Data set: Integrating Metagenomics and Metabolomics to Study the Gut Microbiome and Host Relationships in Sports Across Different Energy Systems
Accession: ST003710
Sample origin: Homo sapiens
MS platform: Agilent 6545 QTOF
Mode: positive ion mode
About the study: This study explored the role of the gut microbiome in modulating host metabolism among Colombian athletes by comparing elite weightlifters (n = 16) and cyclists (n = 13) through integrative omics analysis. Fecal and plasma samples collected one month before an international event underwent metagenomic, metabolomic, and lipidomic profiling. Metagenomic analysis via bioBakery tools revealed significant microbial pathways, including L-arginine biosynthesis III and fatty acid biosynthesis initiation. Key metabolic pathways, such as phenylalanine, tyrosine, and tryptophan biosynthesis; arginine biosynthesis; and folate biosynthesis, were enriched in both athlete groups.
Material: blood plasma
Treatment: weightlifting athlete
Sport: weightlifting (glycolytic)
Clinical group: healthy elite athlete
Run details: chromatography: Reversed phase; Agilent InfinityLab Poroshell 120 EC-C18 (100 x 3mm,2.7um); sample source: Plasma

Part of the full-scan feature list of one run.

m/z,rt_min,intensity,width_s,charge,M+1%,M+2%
818.607,17.19,1.5e4,26,-,-,-
769.595,17.21,5.5e4,56,-,-,-
519.403,17.21,3.6e4,5,-,-,-
880.479,17.21,1.8e4,36,-,-,-
690.564,17.21,1.8e4,55,-,-,-
668.621,17.22,6.0e4,8,1,48,12
617.477,17.24,1.1e5,25,1,38,-
784.647,17.26,4.2e4,21,-,-,-
298.348,17.26,2.5e4,165,1,24,-
634.454,17.26,1.0e4,80,-,-,-
881.481,17.29,1.1e4,38,-,-,-
694.636,17.29,1.0e4,10,1,46,-
689.561,17.31,4.1e4,35,-,-,-
638.610,17.31,2.8e4,8,1,44,13
776.233,17.31,1.5e4,5,1,74,65
593.477,17.32,1.2e4,16,-,-,-
149.024,17.34,4.1e5,5,1,9,-
121.029,17.34,3.6e4,5,-,-,-
391.285,17.34,3.2e4,5,1,27,-
413.267,17.34,3.0e4,5,1,27,-
121.051,17.34,2.3e4,204,-,-,-
167.034,17.34,1.9e4,5,-,-,-
270.316,17.34,1.3e4,151,-,-,-
568.429,17.36,2.2e4,5,1,40,-
854.573,17.36,1.4e4,21,-,-,-
435.347,17.37,1.3e4,5,1,32,-
405.373,17.37,1.0e4,5,1,28,-
619.491,17.39,4.0e4,10,1,41,9
281.248,17.39,1.1e4,21,-,-,-
473.319,17.41,1.5e4,4,-,-,-
547.521,17.42,1.6e4,9,1,47,11
813.576,17.44,1.2e4,6,2,73,-
312.327,17.44,1.2e4,5,-,-,-
548.395,17.44,1.1e4,5,3,75,-
924.271,17.44,1.0e4,15,1,84,74
778.540,17.46,1.5e4,24,1,54,-
1054.298,17.46,1.5e4,52,1,101,97
908.240,17.49,1.4e5,29,1,84,74
913.236,17.49,1.5e4,31,-,-,-
792.063,17.49,1.3e4,5,1,21,-
355.070,17.49,1.2e4,50,-,-,-
445.121,17.49,1.1e4,34,1,45,32
339.347,17.52,7.6e5,5,1,13,1
675.679,17.52,3.1e5,5,1,49,11
321.316,17.52,1.0e5,5,1,27,-
303.305,17.52,2.4e4,5,-,-,-
114.092,17.52,2.1e4,5,-,-,-
304.301,17.52,2.1e4,153,1,25,-
371.102,17.52,1.9e4,30,-,-,-
212.201,17.52,1.8e4,5,-,-,-
198.186,17.52,1.8e4,5,-,-,-
128.107,17.52,1.7e4,5,-,-,-
184.170,17.52,1.7e4,5,-,-,-
97.101,17.52,1.3e4,5,-,-,-
406.330,17.52,1.1e4,22,1,33,-
240.233,17.54,2.1e4,5,-,-,-
254.248,17.54,1.9e4,5,-,-,-
282.280,17.54,1.9e4,5,-,-,-
226.217,17.54,1.9e4,5,-,-,-
268.264,17.54,1.9e4,5,-,-,-
770.050,17.54,1.8e4,6,1,20,-
170.154,17.54,1.6e4,5,-,-,-
142.123,17.54,1.6e4,5,-,-,-
156.139,17.54,1.4e4,5,-,-,-
69.070,17.54,1.3e4,5,-,-,-
296.296,17.54,1.2e4,5,-,-,-
135.117,17.54,1.2e4,5,-,-,-
121.101,17.54,1.0e4,5,-,-,-
340.385,17.54,1.0e4,4,-,-,-
338.345,17.55,1.4e6,7,-,-,-
912.238,17.57,2.9e4,32,-,-,-
848.273,17.57,2.8e4,28,-,-,-
849.274,17.57,2.4e4,27,1,80,45
747.536,17.59,3.0e4,6,2,75,-
760.648,17.64,5.9e4,22,-,-,-
459.303,17.64,5.8e4,5,1,28,6
725.523,17.64,4.2e4,5,2,66,-
476.330,17.64,1.2e4,5,1,34,-
725.557,17.64,1.0e4,7,-,-,-
786.603,17.65,4.9e5,29,-,-,-
703.509,17.69,3.9e4,5,2,75,-
579.500,17.69,1.1e4,6,1,51,-
536.166,17.72,1.0e5,13,1,51,33
519.139,17.72,2.0e4,13,1,53,38
503.108,17.72,1.8e4,12,1,47,37
281.052,17.72,1.6e4,15,-,-,-
702.214,17.72,1.5e4,5,1,71,51
681.496,17.74,3.8e4,6,2,79,-
787.606,17.75,2.1e5,30,-,-,-
804.554,17.75,1.1e5,21,1,46,-
742.576,17.75,4.1e4,30,-,-,-
796.528,17.75,2.1e4,22,1,45,-
746.592,17.75,1.4e4,27,-,-,-
822.541,17.75,1.0e4,22,1,56,-
782.647,17.77,9.8e4,13,-,-,-
784.586,17.79,5.9e5,28,-,-,-
768.592,17.79,1.2e5,28,-,-,-
786.660,17.79,5.8e4,176,-,-,-
766.576,17.79,5.7e4,27,1,54,-
772.620,17.79,1.4e4,33,1,50,-
782.574,17.80,1.2e6,30,1,55,-
758.642,17.80,8.8e4,31,-,-,-
783.638,17.80,6.7e4,25,-,-,-
659.483,17.80,3.7e4,7,2,69,-
820.527,17.80,2.2e4,18,1,52,-
794.608,17.82,1.0e5,29,1,52,-
784.649,17.82,6.3e4,25,-,-,-
619.492,17.82,4.4e4,11,1,40,8
790.575,17.82,2.0e4,27,-,-,-
834.601,17.83,2.3e4,31,-,-,-
253.253,17.83,1.0e4,8,-,-,-
770.602,17.85,3.2e4,32,1,40,-
281.248,17.85,2.3e4,10,1,26,-
637.469,17.87,3.5e4,7,2,67,-
743.580,17.87,1.9e4,31,-,-,-
369.352,17.88,1.1e4,34,1,33,-
615.456,17.95,3.1e4,7,2,65,-
85.943,17.98,1.2e4,42,-,-,-
98.961,18.02,5.1e4,22,1,6,42
77.941,18.02,1.1e4,23,-,-,-
75.946,18.05,2.4e4,29,-,-,-
593.443,18.05,2.2e4,9,2,72,-
571.430,18.16,1.2e4,12,2,71,-
453.784,18.94,1.3e4,36,-,-,-
71.929,18.97,3.0e4,81,-,-,-
89.940,19.02,1.3e4,68,-,-,-
113.964,19.39,1.7e4,55,1,9,-
105.935,19.40,2.3e4,75,-,-,-
90.948,19.44,5.9e4,67,1,4,-
70.942,19.47,1.7e4,58,-,-,-
72.937,19.49,2.4e5,62,-,-,-
81.938,19.49,3.1e4,56,-,-,-
88.932,19.50,3.5e4,67,-,-,-
246.862,19.50,1.2e4,30,1,12,8
99.948,19.52,1.1e5,53,-,-,-
55.935,19.52,1.5e4,70,-,-,-
190.872,19.52,1.2e4,56,1,10,-
106.942,19.53,1.1e4,47,-,-,-
73.945,19.58,3.1e4,78,-,-,-
